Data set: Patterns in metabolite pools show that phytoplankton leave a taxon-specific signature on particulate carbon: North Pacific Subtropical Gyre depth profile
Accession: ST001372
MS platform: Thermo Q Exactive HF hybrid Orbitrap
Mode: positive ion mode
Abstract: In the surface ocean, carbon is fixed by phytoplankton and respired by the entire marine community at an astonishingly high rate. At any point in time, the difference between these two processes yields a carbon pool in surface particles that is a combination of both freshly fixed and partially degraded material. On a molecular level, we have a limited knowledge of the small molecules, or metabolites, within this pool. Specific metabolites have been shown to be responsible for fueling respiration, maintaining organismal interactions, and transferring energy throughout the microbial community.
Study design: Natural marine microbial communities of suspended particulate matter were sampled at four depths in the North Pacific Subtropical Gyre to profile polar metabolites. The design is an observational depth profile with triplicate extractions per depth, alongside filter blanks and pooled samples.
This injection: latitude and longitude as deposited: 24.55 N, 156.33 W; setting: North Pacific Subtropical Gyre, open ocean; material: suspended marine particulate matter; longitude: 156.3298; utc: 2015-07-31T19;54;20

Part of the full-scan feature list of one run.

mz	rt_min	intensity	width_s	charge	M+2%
185.115	3.01	1.0e6	5	1	-
163.133	3.01	6.6e5	7	1	-
131.082	3.16	2.0e6	160	1	-
98.072	3.16	7.8e5	186	-	-
147.077	3.16	5.3e5	109	-	-
119.082	3.19	4.7e5	169	-	-
101.071	3.20	1.4e6	203	-	-
111.092	3.39	1.2e6	184	1	-
140.082	3.39	6.0e5	186	-	-
99.056	3.39	5.9e5	192	-	-
126.103	3.55	1.4e6	184	-	-
124.087	3.55	8.4e5	186	-	-
97.077	3.56	4.6e5	189	-	-
128.118	3.63	4.8e5	176	-	-
127.039	3.74	6.1e5	1	-	-
375.163	3.75	6.4e5	3	1	-
151.035	3.79	2.6e6	1	1	14
128.020	3.79	4.8e5	1	1	12
342.153	4.01	5.5e5	3	1	-
141.051	4.03	4.9e5	24	-	-
136.062	4.08	8.0e5	1	-	-
180.073	4.08	6.4e5	17	-	-
127.039	4.13	7.6e5	1	-	-
154.990	4.19	2.3e7	1	1	6
110.020	4.19	1.7e7	1	-	-
113.964	4.19	1.1e7	1	1	-
182.985	4.19	8.3e6	1	1	7
172.957	4.19	8.2e6	1	1	31
123.041	4.19	6.5e6	1	1	15
151.035	4.19	6.2e6	1	1	13
98.513	4.19	4.8e6	1	-	-
111.021	4.19	2.9e6	1	-	-
213.983	4.19	2.3e6	1	-	-
141.959	4.19	2.0e6	1	-	-
164.067	4.19	1.6e6	2	1	11
131.974	4.19	1.6e6	1	-	-
110.522	4.19	1.5e6	1	-	-
152.995	4.19	1.5e6	1	-	-
139.988	4.19	1.3e6	1	-	-
112.018	4.19	1.1e6	1	-	-
109.023	4.19	1.0e6	1	-	-
185.965	4.19	8.9e5	2	-	-
167.999	4.19	8.2e5	1	-	-
196.048	4.19	8.0e5	1	2	-
124.041	4.19	7.9e5	1	1	-
152.036	4.19	7.2e5	1	-	-
128.020	4.19	6.9e5	1	1	10
111.969	4.19	6.8e5	1	-	-
131.930	4.19	6.7e5	1	-	-
215.980	4.19	6.7e5	1	-	-
196.017	4.19	6.4e5	1	-	-
126.972	4.19	6.3e5	1	-	-
159.969	4.19	6.2e5	1	-	-
244.958	4.19	6.2e5	2	-	-
94.046	4.19	6.1e5	1	-	-
182.033	4.19	5.9e5	1	1	42
149.941	4.19	5.4e5	1	-	-
141.007	4.19	5.3e5	1	-	-
203.931	4.19	4.8e5	2	-	-
155.991	4.19	4.7e5	1	-	-
99.513	4.19	4.6e5	1	-	-
158.986	4.19	4.6e5	1	-	-
383.153	4.24	2.0e6	3	1	3
460.276	4.25	8.9e5	3	1	3
443.249	4.25	4.6e5	3	1	-
465.231	4.25	8.9e5	3	1	4
110.020	4.26	5.0e6	2	-	-
182.985	4.26	1.9e6	1	-	-
98.513	4.26	1.4e6	2	-	-
172.957	4.26	1.4e6	1	1	30
111.021	4.26	7.4e5	2	-	-
196.048	4.26	4.6e5	2	-	-
110.020	4.35	5.7e6	3	-	-
182.985	4.35	2.0e6	3	-	-
98.513	4.35	1.5e6	3	-	-
111.021	4.35	1.0e6	3	-	-
110.522	4.35	4.6e5	3	-	-
172.957	4.38	1.6e6	1	1	31
139.988	4.38	5.4e5	1	-	-
343.137	4.59	6.7e6	3	1	1
338.181	4.59	4.4e6	3	1	1
366.213	4.59	1.5e6	3	1	2
321.155	4.59	9.9e5	3	1	-
99.045	4.59	5.3e5	3	1	-
419.190	4.62	6.1e5	2	1	-
181.102	4.92	2.6e6	5	1	1
135.097	4.93	9.7e5	6	1	-
134.090	4.93	7.7e5	5	1	10
532.297	5.01	4.9e5	3	1	4
489.936	5.10	6.0e5	3	3	-
123.041	5.29	3.8e6	1	1	16
164.067	5.29	1.8e6	1	1	14
151.035	5.29	1.8e6	1	1	14
141.051	5.29	6.5e5	2	1	16
180.073	5.29	6.4e5	2	-	-
94.046	5.29	5.2e5	2	-	-
127.039	5.43	6.8e5	2	-	-
136.062	5.43	6.7e5	2	1	-
191.070	5.95	1.3e6	4	1	-
151.035	6.16	1.3e6	1	1	13
111.021	6.17	2.5e6	1	-	-
123.041	6.17	2.0e6	1	1	15
164.067	6.17	1.1e6	1	1	13
112.018	6.17	1.0e6	1	-	-
199.988	6.17	9.7e5	2	1	-
156.991	6.17	9.7e5	1	-	-
171.993	6.17	8.5e5	2	1	-
139.988	6.17	8.1e5	1	-	-
158.961	6.17	5.3e5	2	-	-
109.522	6.17	5.3e5	2	-	-
94.046	6.17	5.3e5	1	-	-
283.718	6.28	8.6e5	2	2	-
566.428	6.28	7.4e5	2	1	6
200.147	6.29	5.7e5	77	-	-
136.062	6.44	6.0e5	3	-	-
586.308	6.52	1.4e6	2	1	5
591.263	6.52	9.2e5	3	1	6
340.260	6.68	1.6e6	2	2	-
679.512	6.68	5.1e5	2	1	9
396.802	6.97	6.8e5	2	2	-
136.062	6.98	6.3e5	2	1	-
199.988	7.17	7.2e5	4	1	-
118.065	7.38	3.3e6	770	1	-
199.988	7.43	1.1e6	1	-	-
128.951	7.45	5.0e5	2	-	-
154.990	7.45	1.9e7	1	1	25
110.020	7.45	1.4e7	1	-	-
102.034	7.45	1.4e7	2	1	2
167.013	7.45	1.3e7	1	1	1
123.041	7.45	1.2e7	1	1	17
111.021	7.45	9.7e6	1	-	-
151.035	7.45	9.5e6	1	1	14
139.018	7.45	8.5e6	1	1	1
164.067	7.45	8.3e6	1	1	17
139.988	7.45	5.5e6	1	1	37
182.985	7.45	5.0e6	1	1	35
97.992	7.45	4.0e6	1	1	-
112.018	7.45	4.0e6	1	-	-
172.956	7.45	3.8e6	1	1	31
122.547	7.45	3.3e6	2	-	-
113.964	7.45	3.1e6	1	1	22
213.983	7.45	3.1e6	1	1	51
94.046	7.45	3.0e6	1	-	-
144.982	7.45	2.6e6	1	1	42
125.986	7.45	2.6e6	1	-	-
199.988	7.45	2.5e6	2	1	5
303.884	7.45	2.5e6	1	-	-
208.040	7.45	2.5e6	1	1	-
171.993	7.45	2.4e6	2	1	6
196.017	7.45	2.4e6	1	1	19
98.513	7.45	2.0e6	1	-	-
169.977	7.45	2.0e6	2	1	-
181.015	7.45	1.8e6	1	1	39
131.534	7.45	1.8e6	1	-	-
192.062	7.45	1.8e6	1	1	-
158.986	7.45	1.7e6	1	-	-
124.041	7.45	1.7e6	1	1	-
170.469	7.45	1.6e6	1	-	-
182.033	7.45	1.5e6	1	1	43
109.522	7.45	1.4e6	1	-	-
111.040	7.45	1.4e6	2	-	-
153.993	7.45	1.4e6	1	-	-
490.818	7.45	1.3e6	1	1	20
102.536	7.45	1.3e6	1	-	-
158.961	7.45	1.3e6	2	1	-
110.522	7.45	1.2e6	1	-	-
152.995	7.45	1.2e6	1	1	-
137.988	7.45	1.2e6	1	-	-
180.045	7.45	1.1e6	1	1	-
152.036	7.45	1.1e6	1	-	-
141.051	7.45	1.0e6	1	1	14
270.910	7.45	9.9e5	1	-	-
494.812	7.45	9.9e5	1	-	-
275.889	7.45	9.5e5	1	-	-
165.068	7.45	9.2e5	1	-	-
508.828	7.45	8.8e5	1	1	-
180.073	7.45	8.2e5	1	2	-
109.023	7.45	8.2e5	1	-	-
217.105	7.45	8.0e5	1	-	-
111.522	7.45	7.6e5	1	-	-
186.981	7.45	6.5e5	1	-	-
132.531	7.45	6.3e5	1	-	-
90.526	7.45	6.1e5	1	-	-
536.823	7.45	6.0e5	1	1	-
531.844	7.45	5.8e5	1	1	-
181.988	7.45	5.7e5	1	-	-
226.012	7.45	5.6e5	1	-	-
345.861	7.45	5.5e5	1	-	-
113.017	7.45	5.5e5	1	-	-
95.044	7.45	5.4e5	1	-	-
228.933	7.45	5.3e5	1	-	-
325.347	7.45	5.1e5	1	-	-
328.915	7.45	4.9e5	1	-	-
188.062	7.74	1.5e6	4	2	-
309.131	7.81	6.3e5	3	1	-
255.159	7.91	5.2e5	3	1	-
226.180	7.93	1.6e6	3	1	1
244.191	7.93	1.0e6	3	1	-
149.023	8.01	1.4e6	4	1	-
177.055	8.01	5.2e5	4	1	-
433.223	8.08	5.7e5	3	1	3
136.062	8.18	7.1e5	2	1	-
182.136	8.39	9.7e5	22	1	3
172.170	8.52	8.0e6	3	1	-
311.185	8.60	1.3e6	3	1	1
314.185	8.95	9.1e5	3	1	4
192.096	8.95	4.9e5	3	1	-
135.097	8.95	4.9e5	3	1	-
291.123	9.02	1.3e6	3	1	1
274.274	9.03	9.3e5	4	1	1
295.191	9.21	1.7e6	3	1	1
136.062	9.28	9.3e5	2	1	1
127.039	9.28	6.1e5	2	-	-
355.227	9.47	6.4e5	3	1	2
239.128	9.50	5.8e5	3	1	-
419.243	9.52	5.4e5	3	1	4
111.021	9.77	7.7e5	1	-	-
151.035	9.77	5.4e5	2	1	11
94.046	9.77	5.0e5	2	-	-
111.021	9.97	1.1e6	3	-	-
199.988	9.97	8.7e5	4	1	-
127.039	9.99	1.7e6	2	-	-
136.062	9.99	9.7e5	2	-	-
111.044	9.99	7.3e5	2	-	-
433.259	10.04	7.5e5	2	1	4
149.023	10.06	5.8e5	3	1	-
199.988	10.12	7.3e5	3	1	-
111.021	10.12	6.3e5	2	-	-
433.259	10.25	8.7e5	2	1	4
242.284	10.45	1.4e6	24	1	-
235.169	10.48	6.4e5	4	1	-
349.163	10.66	6.1e5	6	1	2
163.075	10.66	4.5e5	7	1	-
149.023	10.70	4.6e5	8	1	-
313.144	10.94	8.8e5	3	1	2
149.023	10.94	7.7e5	4	1	-
242.284	11.12	9.8e6	4	1	2
270.279	11.69	3.5e6	3	1	1
409.314	11.90	5.4e5	3	1	3
338.342	13.10	9.5e5	3	1	2
537.536	14.43	7.7e5	5	1	7
565.567	14.80	7.0e5	6	1	7
